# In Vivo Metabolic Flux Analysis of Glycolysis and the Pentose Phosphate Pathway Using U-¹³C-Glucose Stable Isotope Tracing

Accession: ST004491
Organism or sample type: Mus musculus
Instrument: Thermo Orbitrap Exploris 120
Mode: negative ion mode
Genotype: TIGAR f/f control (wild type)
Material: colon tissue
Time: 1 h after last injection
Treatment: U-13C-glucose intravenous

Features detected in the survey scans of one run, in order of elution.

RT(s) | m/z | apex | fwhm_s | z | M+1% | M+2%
386 | 130.9986 | 2.6e5 | 18 | - | - | -
386 | 650.0946 | 1.9e5 | 2 | 2 | 76 | -
386 | 506.9726 | 2.2e5 | 3 | - | - | -
387 | 334.0318 | 1.8e5 | 3 | - | - | -
387 | 173.0092 | 1.4e6 | 5 | - | - | -
387 | 129.0194 | 7.5e5 | 4 | - | - | -
387 | 194.0298 | 6.5e5 | 18 | - | - | -
387 | 112.0517 | 5.8e5 | 5 | 1 | 6 | -
387 | 306.0766 | 1.3e6 | 7 | 1 | 17 | 6
387 | 334.0263 | 4.1e5 | 5 | 2 | 42 | -
387 | 143.0462 | 2.1e5 | 4 | - | - | -
387 | 202.0788 | 9.2e5 | 6 | 1 | 15 | -
387 | 361.9962 | 3.8e5 | 4 | - | - | -
387 | 88.0404 | 1.8e5 | 2 | - | - | -
388 | 338.0487 | 9.6e5 | 4 | - | - | -
388 | 113.0155 | 6.5e5 | 3 | - | - | -
388 | 363.9917 | 2.1e5 | 4 | - | - | -
388 | 306.0667 | 1.0e6 | 4 | 2 | 27 | -
388 | 333.0286 | 9.2e5 | 5 | 2 | 27 | -
388 | 711.0699 | 5.5e5 | 5 | 1 | 39 | -
388 | 128.0353 | 5.2e5 | 5 | - | - | -
388 | 201.0710 | 3.5e5 | 5 | - | - | -
388 | 402.9949 | 7.5e5 | 3 | 1 | 14 | -
388 | 254.0783 | 4.1e5 | 4 | 1 | 15 | -
388 | 296.0634 | 2.9e5 | 4 | 1 | 16 | -
388 | 87.0087 | 9.8e5 | 8 | - | - | -
389 | 585.0472 | 1.1e6 | 3 | 1 | 16 | -
389 | 584.0438 | 7.0e5 | 3 | - | - | -
389 | 113.0155 | 6.2e5 | 3 | - | - | -
389 | 85.0295 | 5.6e5 | 7 | - | - | -
389 | 203.0866 | 4.8e5 | 6 | - | - | -
389 | 193.0240 | 3.0e5 | 8 | - | - | -
389 | 191.0151 | 1.8e5 | 3 | - | - | -
389 | 174.0125 | 2.9e5 | 18 | - | - | -
389 | 195.0331 | 2.4e5 | 18 | - | - | -
389 | 249.0616 | 2.2e5 | 3 | - | - | -
389 | 88.0404 | 2.0e5 | 5 | - | - | -
389 | 286.0504 | 2.8e5 | 4 | - | - | -
389 | 205.0353 | 1.9e5 | 5 | - | - | -
389 | 203.0496 | 1.9e5 | 4 | - | - | -
